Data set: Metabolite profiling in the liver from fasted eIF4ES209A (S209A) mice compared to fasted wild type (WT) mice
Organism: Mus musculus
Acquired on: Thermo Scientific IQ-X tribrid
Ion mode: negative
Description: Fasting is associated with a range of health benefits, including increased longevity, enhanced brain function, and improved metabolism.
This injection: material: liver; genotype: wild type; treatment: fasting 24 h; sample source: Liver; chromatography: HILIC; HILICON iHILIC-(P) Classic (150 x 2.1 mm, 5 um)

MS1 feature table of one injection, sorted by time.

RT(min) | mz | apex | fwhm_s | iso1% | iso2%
6.94 | 189.004 | 6.7e4 | 9 | - | -
6.94 | 367.052 | 5.1e4 | 9 | 13 | -
6.94 | 175.014 | 5.0e4 | 8 | - | -
6.94 | 216.088 | 4.3e4 | 8 | - | -
6.94 | 175.036 | 4.1e4 | 12 | - | -
6.94 | 223.798 | 3.3e4 | 11 | - | -
6.94 | 212.835 | 3.1e4 | 32 | - | -
6.94 | 161.009 | 2.7e4 | 9 | - | -
6.94 | 295.097 | 2.7e4 | 8 | - | -
6.94 | 221.801 | 2.4e4 | 11 | - | -
6.94 | 182.059 | 2.1e4 | 8 | - | -
6.94 | 95.014 | 2.0e4 | 8 | - | -
6.94 | 225.796 | 1.9e4 | 11 | - | -
6.94 | 233.030 | 1.7e4 | 18 | - | -
6.94 | 379.069 | 1.4e4 | 9 | - | -
6.94 | 216.830 | 1.3e4 | 32 | - | -
6.94 | 136.863 | 1.1e4 | 9 | - | -
6.94 | 322.021 | 1.1e4 | 6 | - | -
6.97 | 351.057 | 7.8e4 | 9 | 17 | -
6.97 | 214.833 | 3.3e4 | 27 | - | -
6.97 | 365.036 | 2.7e4 | 9 | - | -
6.97 | 134.865 | 1.9e4 | 14 | - | -
6.97 | 216.015 | 1.9e4 | 17 | - | -
6.97 | 190.036 | 1.8e4 | 17 | - | -
6.97 | 127.004 | 1.4e4 | 9 | - | -
6.97 | 360.087 | 1.3e4 | 9 | - | -
6.97 | 116.983 | 1.3e4 | 12 | - | -
6.99 | 175.034 | 9.7e4 | 12 | - | -
6.99 | 327.087 | 7.2e4 | 11 | 11 | -
6.99 | 359.043 | 2.9e4 | 11 | - | -
6.99 | 164.000 | 2.0e4 | 21 | - | -
6.99 | 175.041 | 1.3e4 | 9 | - | -
6.99 | 720.144 | 1.1e4 | 9 | - | -
6.99 | 155.015 | 9.2e3 | 8 | - | -
6.99 | 115.006 | 8.3e3 | 9 | - | -
7.02 | 508.129 | 1.2e5 | 9 | 20 | 9
7.02 | 549.061 | 3.5e4 | 7 | 29 | -
7.02 | 585.125 | 1.1e4 | 16 | - | -
7.04 | 271.004 | 7.1e4 | 19 | - | -
7.04 | 282.065 | 1.6e4 | 19 | - | -
7.04 | 286.978 | 1.5e4 | 19 | - | -
7.04 | 674.075 | 1.3e4 | 10 | - | -
7.04 | 299.032 | 9.4e3 | 9 | - | -
7.07 | 124.014 | 1.1e5 | 13 | - | -
7.07 | 124.016 | 6.7e4 | 10 | - | -
7.07 | 81.953 | 4.6e4 | 10 | - | -
7.07 | 316.034 | 4.6e4 | 10 | - | -
7.07 | 124.373 | 3.2e4 | 9 | - | -
7.07 | 123.643 | 3.0e4 | 9 | - | -
7.07 | 503.044 | 2.0e4 | 12 | - | -
7.07 | 231.099 | 1.4e4 | 9 | - | -
7.07 | 799.090 | 1.4e4 | 10 | - | -
7.07 | 79.959 | 1.3e4 | 10 | - | -
7.07 | 298.024 | 1.2e4 | 16 | - | -
7.07 | 771.062 | 1.2e4 | 13 | - | -
7.09 | 374.037 | 3.5e4 | 10 | - | -
7.09 | 874.596 | 2.6e4 | 7 | 54 | -
7.09 | 936.603 | 2.5e4 | 9 | 86 | -
7.09 | 83.231 | 2.3e4 | 9 | - | -
7.09 | 97.122 | 1.9e4 | 9 | - | -
7.09 | 628.060 | 1.7e4 | 10 | - | -
7.09 | 83.233 | 1.4e4 | 9 | - | -
7.09 | 97.124 | 1.2e4 | 9 | - | -
7.09 | 274.950 | 1.1e4 | 12 | - | -
7.09 | 910.610 | 1.1e4 | 7 | 73 | -
7.09 | 937.103 | 1.1e4 | 7 | - | -
7.12 | 285.536 | 1.6e5 | 9 | 18 | -
7.12 | 999.110 | 9.1e4 | 9 | - | -
7.12 | 697.095 | 6.8e4 | 9 | 33 | -
7.12 | 106.981 | 6.5e4 | 10 | - | -
7.12 | 788.179 | 4.9e4 | 7 | 28 | 21
7.12 | 878.089 | 4.4e4 | 9 | 15 | -
7.12 | 437.026 | 3.8e4 | 9 | - | -
7.12 | 913.193 | 2.8e4 | 7 | - | -
7.12 | 250.019 | 2.3e4 | 10 | - | -
7.12 | 947.123 | 2.1e4 | 7 | - | -
7.12 | 111.947 | 1.9e4 | 10 | - | -
7.12 | 144.058 | 1.9e4 | 10 | - | -
7.12 | 663.164 | 1.7e4 | 7 | - | -
7.12 | 521.033 | 1.6e4 | 18 | - | -
7.12 | 128.008 | 1.6e4 | 12 | - | -
7.12 | 407.080 | 1.3e4 | 13 | - | -
7.12 | 811.588 | 1.2e4 | 7 | 57 | -
7.12 | 270.110 | 1.2e4 | 7 | - | -
7.12 | 848.103 | 1.2e4 | 9 | 63 | -
7.12 | 822.109 | 1.1e4 | 9 | - | -
7.12 | 80.957 | 9.6e3 | 9 | - | -
7.12 | 538.150 | 8.7e3 | 6 | - | -
7.12 | 127.000 | 8.7e3 | 9 | - | -
7.14 | 125.004 | 1.2e5 | 12 | - | -
7.14 | 378.098 | 1.0e4 | 10 | - | -
7.16 | 335.095 | 4.3e4 | 23 | 16 | -
7.16 | 343.082 | 3.3e4 | 9 | - | -
7.16 | 554.169 | 2.6e4 | 7 | - | -
7.16 | 159.066 | 2.1e4 | 10 | - | -
7.16 | 443.126 | 1.0e4 | 10 | - | -
7.19 | 304.071 | 3.6e4 | 18 | - | -
7.19 | 304.140 | 3.0e4 | 9 | - | -
7.21 | 318.076 | 1.0e5 | 9 | 13 | -
7.21 | 253.056 | 7.7e4 | 11 | 8 | -
7.21 | 661.104 | 2.9e4 | 9 | - | -
7.21 | 244.083 | 1.4e4 | 10 | - | -
7.21 | 786.118 | 1.2e4 | 8 | - | -
7.21 | 254.034 | 1.0e4 | 19 | - | -
7.21 | 598.195 | 9.5e3 | 6 | - | -
7.21 | 911.133 | 8.3e3 | 8 | - | -
7.24 | 411.075 | 1.0e5 | 9 | 13 | 9
7.24 | 128.035 | 8.8e4 | 21 | - | -
7.24 | 233.030 | 8.3e4 | 9 | 9 | -
7.24 | 193.035 | 6.2e4 | 9 | - | -
7.24 | 132.868 | 3.3e4 | 9 | - | -
7.24 | 196.029 | 2.1e4 | 9 | - | -
7.24 | 342.133 | 1.4e4 | 8 | - | -
7.24 | 211.082 | 1.3e4 | 6 | - | -
7.24 | 189.088 | 9.4e3 | 9 | - | -
7.24 | 239.115 | 9.3e3 | 8 | - | -
7.24 | 347.075 | 9.0e3 | 6 | - | -
7.27 | 205.072 | 6.2e4 | 8 | - | -
7.27 | 241.012 | 3.9e4 | 9 | - | -
7.27 | 348.166 | 2.4e4 | 8 | - | -
7.27 | 320.066 | 1.9e4 | 9 | - | -
7.27 | 304.177 | 1.2e4 | 8 | - | -
7.29 | 130.051 | 1.3e5 | 9 | 5 | -
7.29 | 399.095 | 1.2e5 | 8 | 13 | -
7.29 | 99.009 | 9.7e4 | 8 | - | -
7.29 | 217.083 | 5.0e4 | 9 | - | -
7.29 | 246.080 | 3.3e4 | 9 | - | -
7.29 | 398.099 | 3.0e4 | 8 | - | -
7.29 | 573.128 | 2.9e4 | 8 | 18 | -
7.29 | 195.070 | 2.0e4 | 9 | - | -
7.29 | 222.062 | 1.9e4 | 12 | - | -
7.29 | 95.980 | 1.8e4 | 12 | - | -
7.29 | 250.093 | 1.6e4 | 9 | - | -
7.29 | 285.022 | 1.4e4 | 8 | - | -
7.29 | 274.177 | 1.2e4 | 8 | - | -
7.29 | 96.977 | 1.1e4 | 28 | - | -
7.29 | 433.057 | 1.1e4 | 6 | - | -
7.29 | 248.096 | 1.0e4 | 6 | - | -
7.29 | 89.026 | 1.0e4 | 5 | - | -
7.29 | 245.114 | 9.6e3 | 8 | - | -
7.29 | 206.010 | 9.5e3 | 12 | - | -
7.32 | 243.027 | 7.4e4 | 8 | - | -
7.32 | 383.100 | 7.4e4 | 11 | 12 | -
7.32 | 131.035 | 6.9e4 | 14 | 7 | -
7.32 | 95.014 | 3.9e4 | 14 | - | -
7.32 | 346.125 | 3.5e4 | 8 | - | -
7.32 | 170.997 | 2.0e4 | 17 | - | -
7.32 | 382.104 | 1.8e4 | 11 | - | -
7.32 | 252.055 | 1.8e4 | 8 | - | -
7.32 | 149.045 | 1.7e4 | 14 | - | -
7.32 | 218.010 | 1.3e4 | 8 | - | -
7.34 | 215.033 | 1.4e5 | 11 | 6 | 31
7.34 | 177.040 | 3.1e4 | 21 | - | -
7.34 | 195.067 | 2.2e4 | 9 | - | -
7.34 | 116.928 | 2.2e4 | 14 | - | -
7.34 | 278.981 | 1.2e4 | 12 | - | -
7.34 | 302.037 | 1.1e4 | 8 | - | -
7.34 | 195.772 | 9.2e3 | 11 | - | -
7.34 | 407.096 | 8.9e3 | 6 | - | -
7.34 | 194.334 | 8.8e3 | 8 | - | -
7.37 | 87.009 | 1.5e5 | 20 | - | -
7.37 | 195.059 | 1.5e5 | 11 | - | -
7.37 | 71.014 | 1.4e5 | 12 | - | -
7.37 | 189.077 | 1.2e5 | 7 | 10 | -
7.37 | 353.096 | 1.2e5 | 9 | 13 | 7
7.37 | 111.009 | 9.8e4 | 27 | 5 | -
7.37 | 75.009 | 9.7e4 | 14 | - | -
7.37 | 99.009 | 9.4e4 | 6 | - | -
7.37 | 231.099 | 5.3e4 | 7 | - | -
7.37 | 76.970 | 4.5e4 | 14 | - | -
7.37 | 183.016 | 4.1e4 | 7 | - | -
7.37 | 163.025 | 3.6e4 | 20 | - | -
7.37 | 173.045 | 3.2e4 | 18 | - | -
7.37 | 582.184 | 2.3e4 | 7 | - | -
7.37 | 129.056 | 2.0e4 | 34 | - | -
7.37 | 294.022 | 1.7e4 | 11 | - | -
7.37 | 119.976 | 1.5e4 | 17 | - | -
7.37 | 811.273 | 1.5e4 | 4 | - | -
7.37 | 188.056 | 1.5e4 | 9 | - | -
7.37 | 503.173 | 1.2e4 | 7 | - | -
7.37 | 367.105 | 1.1e4 | 9 | - | -
7.37 | 168.043 | 1.1e4 | 7 | - | -
7.37 | 129.024 | 8.9e3 | 6 | - | -
7.37 | 201.040 | 8.6e3 | 25 | - | -
7.39 | 267.072 | 1.2e5 | 9 | 12 | -
7.39 | 121.029 | 9.7e4 | 27 | 8 | -
7.39 | 165.040 | 7.8e4 | 17 | 6 | -
7.39 | 150.023 | 6.7e4 | 9 | 9 | -
7.39 | 536.203 | 3.9e4 | 6 | - | -
7.39 | 185.057 | 3.6e4 | 6 | - | -
7.39 | 180.088 | 3.1e4 | 9 | - | -
7.39 | 310.126 | 3.0e4 | 6 | - | -
7.39 | 103.999 | 2.9e4 | 23 | - | -
7.39 | 126.015 | 2.9e4 | 9 | - | -
7.39 | 328.117 | 2.8e4 | 7 | - | -
7.39 | 686.258 | 2.6e4 | 6 | 40 | -
7.39 | 126.017 | 2.4e4 | 9 | - | -
7.39 | 170.046 | 2.1e4 | 7 | - | -
7.39 | 339.023 | 1.4e4 | 6 | - | -
7.39 | 305.064 | 1.3e4 | 7 | - | -
7.39 | 190.990 | 1.3e4 | 11 | - | -
7.39 | 141.013 | 1.2e4 | 7 | - | -
7.39 | 127.076 | 1.1e4 | 12 | - | -
7.39 | 72.993 | 1.1e4 | 33 | - | -
7.39 | 204.033 | 1.1e4 | 7 | - | -
7.39 | 263.125 | 1.0e4 | 7 | - | -
7.39 | 143.082 | 9.8e3 | 7 | - | -
7.42 | 485.184 | 1.0e5 | 8 | 21 | -
7.42 | 714.273 | 3.5e4 | 7 | 28 | -
7.42 | 564.217 | 2.7e4 | 8 | - | -
7.42 | 610.199 | 1.3e4 | 8 | - | -
7.42 | 839.287 | 1.2e4 | 7 | - | -
7.42 | 152.044 | 9.4e3 | 12 | - | -
7.44 | 299.101 | 1.2e5 | 9 | 10 | -
7.44 | 381.110 | 1.1e5 | 9 | 10 | -
7.44 | 78.959 | 1.1e5 | 10 | - | -
7.44 | 232.083 | 9.2e4 | 8 | - | -
7.44 | 226.049 | 6.7e4 | 9 | 6 | -
7.44 | 428.109 | 5.7e4 | 6 | - | -
7.44 | 125.001 | 4.7e4 | 9 | - | -
7.44 | 125.024 | 3.9e4 | 25 | - | -
7.44 | 426.111 | 3.0e4 | 8 | - | -
7.44 | 152.996 | 2.7e4 | 9 | - | -
7.44 | 411.165 | 2.6e4 | 8 | - | -
7.44 | 175.061 | 1.7e4 | 16 | - | -
7.44 | 361.092 | 1.6e4 | 8 | - | -
7.44 | 192.988 | 1.6e4 | 6 | - | -
7.44 | 122.546 | 1.3e4 | 6 | - | -
7.44 | 465.166 | 1.2e4 | 6 | - | -
7.44 | 442.125 | 1.2e4 | 6 | - | -
7.47 | 337.078 | 8.3e4 | 9 | 11 | -
7.47 | 316.116 | 3.0e4 | 10 | - | -
7.47 | 772.252 | 2.2e4 | 6 | - | -
7.47 | 181.027 | 1.1e4 | 8 | - | -
7.47 | 230.020 | 1.0e4 | 9 | - | -
7.49 | 515.149 | 8.0e4 | 9 | 19 | -
7.49 | 594.182 | 3.6e4 | 6 | - | -
7.49 | 112.052 | 2.6e4 | 15 | - | -
7.49 | 668.178 | 1.0e4 | 6 | - | -
7.52 | 302.055 | 1.0e5 | 9 | - | -
7.52 | 830.230 | 7.0e4 | 6 | - | -
7.52 | 266.088 | 6.1e4 | 7 | - | -
7.52 | 73.029 | 4.5e4 | 6 | - | -
7.52 | 259.057 | 4.4e4 | 9 | - | -
7.52 | 802.216 | 3.8e4 | 6 | 34 | -
7.52 | 192.088 | 1.9e4 | 9 | - | -
7.52 | 178.072 | 1.5e4 | 25 | - | -
7.52 | 119.976 | 1.0e4 | 9 | - | -
7.52 | 135.971 | 1.0e4 | 16 | - | -
7.52 | 167.058 | 9.7e3 | 88 | - | -
7.52 | 122.976 | 9.3e3 | 21 | - | -
7.54 | 308.042 | 7.8e4 | 7 | - | -
7.54 | 411.075 | 6.0e4 | 7 | - | -
7.54 | 91.030 | 5.6e4 | 15 | - | -
7.54 | 295.060 | 5.0e4 | 9 | - | -
7.54 | 244.083 | 4.9e4 | 7 | - | -
7.54 | 74.991 | 4.7e4 | 19 | - | -
7.54 | 209.030 | 4.1e4 | 19 | - | -
7.54 | 248.973 | 4.0e4 | 15 | - | -
7.54 | 84.009 | 3.4e4 | 21 | - | -
7.54 | 73.791 | 3.3e4 | 7 | - | -
7.54 | 365.051 | 2.7e4 | 12 | - | -
7.54 | 595.109 | 2.6e4 | 7 | - | -
7.54 | 698.142 | 2.5e4 | 6 | - | -
7.54 | 497.148 | 2.1e4 | 7 | - | -
7.54 | 130.931 | 2.0e4 | 10 | - | -
7.54 | 73.792 | 2.0e4 | 9 | - | -
7.54 | 882.176 | 2.0e4 | 6 | - | -
7.54 | 95.577 | 1.8e4 | 6 | - | -
7.54 | 137.036 | 1.5e4 | 30 | - | -
7.54 | 227.992 | 1.4e4 | 13 | - | -
7.54 | 188.951 | 1.4e4 | 22 | - | -
7.54 | 271.057 | 1.3e4 | 18 | - | -
7.54 | 151.018 | 1.2e4 | 9 | - | -
7.54 | 158.046 | 1.1e4 | 16 | - | -
7.54 | 132.929 | 1.0e4 | 12 | - | -
7.54 | 120.067 | 1.0e4 | 40 | - | -
7.54 | 154.087 | 1.0e4 | 28 | - | -
7.54 | 171.078 | 1.0e4 | 21 | - | -
7.54 | 555.117 | 8.5e3 | 6 | - | -
7.54 | 144.962 | 8.3e3 | 19 | - | -
7.57 | 71.515 | 1.4e5 | 10 | - | -
7.57 | 80.965 | 1.3e5 | 15 | - | -
7.57 | 71.516 | 1.3e5 | 10 | - | -
7.57 | 376.101 | 1.2e5 | 9 | 10 | -
7.57 | 187.061 | 5.8e4 | 9 | - | -
7.57 | 308.030 | 3.0e4 | 10 | - | -
7.57 | 167.017 | 2.4e4 | 9 | - | -
7.57 | 143.071 | 2.2e4 | 9 | - | -
7.57 | 85.004 | 1.9e4 | 27 | - | -
7.57 | 136.007 | 1.9e4 | 13 | - | -
7.57 | 287.342 | 1.7e4 | 9 | - | -
7.57 | 284.787 | 1.7e4 | 9 | - | -
7.57 | 143.281 | 1.3e4 | 6 | - | -
7.57 | 71.767 | 1.2e4 | 10 | - | -
7.57 | 71.766 | 1.1e4 | 10 | - | -
7.57 | 70.459 | 9.7e3 | 6 | - | -
7.57 | 641.091 | 8.9e3 | 25 | - | -
7.57 | 72.014 | 8.7e3 | 6 | - | -
7.57 | 178.019 | 8.6e3 | 7 | - | -
7.57 | 324.075 | 8.5e3 | 7 | - | -
7.57 | 445.981 | 8.4e3 | 6 | - | -
7.57 | 309.095 | 8.3e3 | 9 | - | -
7.59 | 151.061 | 9.3e3 | 56 | - | -
7.61 | 85.029 | 1.4e5 | 13 | 6 | -
7.61 | 117.019 | 9.4e4 | 9 | - | -
7.61 | 471.070 | 9.0e4 | 10 | 17 | -
7.61 | 70.347 | 4.4e4 | 7 | - | -
7.61 | 538.083 | 4.2e4 | 9 | - | -
7.61 | 113.036 | 3.6e4 | 6 | - | -
7.61 | 70.348 | 3.2e4 | 9 | - | -
7.61 | 78.480 | 2.4e4 | 7 | - | -
7.61 | 286.025 | 1.6e4 | 9 | - | -
7.61 | 268.049 | 1.4e4 | 15 | - | -
7.61 | 344.363 | 1.1e4 | 7 | - | -
7.61 | 269.212 | 8.3e3 | 22 | - | -
7.64 | 611.161 | 1.5e5 | 7 | 22 | -
7.64 | 151.013 | 9.9e4 | 9 | - | -
7.64 | 86.514 | 9.1e4 | 9 | - | -
7.64 | 73.029 | 6.9e4 | 12 | - | -
7.64 | 77.013 | 5.5e4 | 7 | - | -
7.64 | 91.030 | 5.4e4 | 41 | - | -
7.64 | 302.099 | 5.1e4 | 9 | - | -
7.64 | 245.078 | 4.1e4 | 7 | - | -
7.64 | 303.033 | 4.1e4 | 9 | - | -
7.64 | 77.015 | 3.9e4 | 7 | - | -
7.64 | 368.038 | 2.4e4 | 10 | - | -
7.64 | 241.012 | 1.5e4 | 9 | - | -
7.64 | 347.761 | 1.2e4 | 10 | - | -
7.64 | 86.765 | 1.1e4 | 9 | - | -
7.64 | 193.072 | 1.0e4 | 22 | - | -
7.64 | 77.125 | 9.6e3 | 6 | - | -
7.64 | 77.126 | 9.4e3 | 6 | - | -
7.64 | 115.051 | 8.8e3 | 34 | - | -
7.66 | 109.041 | 1.4e5 | 9 | 5 | -
7.66 | 200.056 | 1.3e5 | 9 | 12 | -
7.66 | 671.156 | 1.0e5 | 7 | 22 | -
7.66 | 146.059 | 8.8e4 | 9 | - | -
7.66 | 86.515 | 8.7e4 | 9 | - | -
7.66 | 125.036 | 8.4e4 | 10 | - | -
7.66 | 101.072 | 4.9e4 | 9 | - | -
7.66 | 293.099 | 4.2e4 | 9 | - | -
7.66 | 167.044 | 4.1e4 | 10 | - | -
7.66 | 84.045 | 3.5e4 | 10 | - | -
7.66 | 82.030 | 3.4e4 | 15 | - | -
7.66 | 211.001 | 3.3e4 | 9 | - | -
7.66 | 218.067 | 2.7e4 | 9 | - | -
7.66 | 940.206 | 2.6e4 | 6 | - | -
7.66 | 97.041 | 2.2e4 | 15 | - | -
7.66 | 95.025 | 2.2e4 | 51 | - | -
7.66 | 715.100 | 1.6e4 | 7 | - | -
7.66 | 514.106 | 1.5e4 | 6 | - | -
7.66 | 117.056 | 1.5e4 | 9 | - | -
7.66 | 189.077 | 1.4e4 | 9 | - | -
7.66 | 209.013 | 1.4e4 | 6 | - | -
7.66 | 212.093 | 1.3e4 | 6 | - | -
7.66 | 356.150 | 1.2e4 | 6 | - | -
7.66 | 275.089 | 1.2e4 | 7 | - | -
7.66 | 152.002 | 1.1e4 | 16 | - | -
7.66 | 557.143 | 9.8e3 | 10 | - | -
7.66 | 145.524 | 8.3e3 | 7 | - | -
7.69 | 76.520 | 6.5e4 | 10 | - | -
7.69 | 72.571 | 4.6e4 | 7 | - | -
7.69 | 431.091 | 4.4e4 | 7 | - | -
7.69 | 72.572 | 3.2e4 | 6 | - | -
7.69 | 187.109 | 3.2e4 | 9 | - | -
7.69 | 160.007 | 2.8e4 | 6 | - | -
7.69 | 114.020 | 2.8e4 | 16 | - | -
7.69 | 153.067 | 2.6e4 | 9 | - | -
7.69 | 317.135 | 2.2e4 | 6 | - | -
7.69 | 631.177 | 2.0e4 | 6 | - | -
7.69 | 86.025 | 2.0e4 | 25 | - | -
7.69 | 960.222 | 2.0e4 | 6 | - | -
7.69 | 81.287 | 1.8e4 | 6 | - | -
7.69 | 182.046 | 1.6e4 | 10 | - | -
7.69 | 468.129 | 1.6e4 | 7 | - | -
7.69 | 520.608 | 1.4e4 | 9 | - | -
7.69 | 313.114 | 1.2e4 | 6 | - | -
7.69 | 88.004 | 1.1e4 | 66 | - | -
7.69 | 123.056 | 1.0e4 | 48 | - | -
7.69 | 76.771 | 9.0e3 | 7 | - | -
7.69 | 76.770 | 8.9e3 | 9 | - | -
7.69 | 245.086 | 8.5e3 | 13 | - | -
7.69 | 163.284 | 8.3e3 | 6 | - | -
7.71 | 613.160 | 1.6e5 | 7 | 27 | 10
7.71 | 76.519 | 7.8e4 | 9 | - | -
7.71 | 129.541 | 7.4e4 | 9 | - | -
7.71 | 458.048 | 6.2e4 | 7 | - | -
7.71 | 135.541 | 6.1e4 | 9 | - | -
7.71 | 153.532 | 6.0e4 | 7 | 11 | -
7.71 | 328.059 | 5.6e4 | 9 | - | -
7.71 | 257.054 | 4.8e4 | 6 | - | -
7.71 | 143.046 | 4.4e4 | 9 | - | -
7.71 | 177.034 | 3.6e4 | 9 | - | -
7.71 | 254.078 | 3.5e4 | 9 | - | -
7.71 | 179.046 | 2.7e4 | 9 | - | -
7.71 | 365.135 | 2.6e4 | 9 | - | -
7.71 | 253.050 | 2.5e4 | 9 | - | -
7.71 | 214.049 | 2.4e4 | 9 | - | -
7.71 | 675.120 | 2.1e4 | 6 | - | -
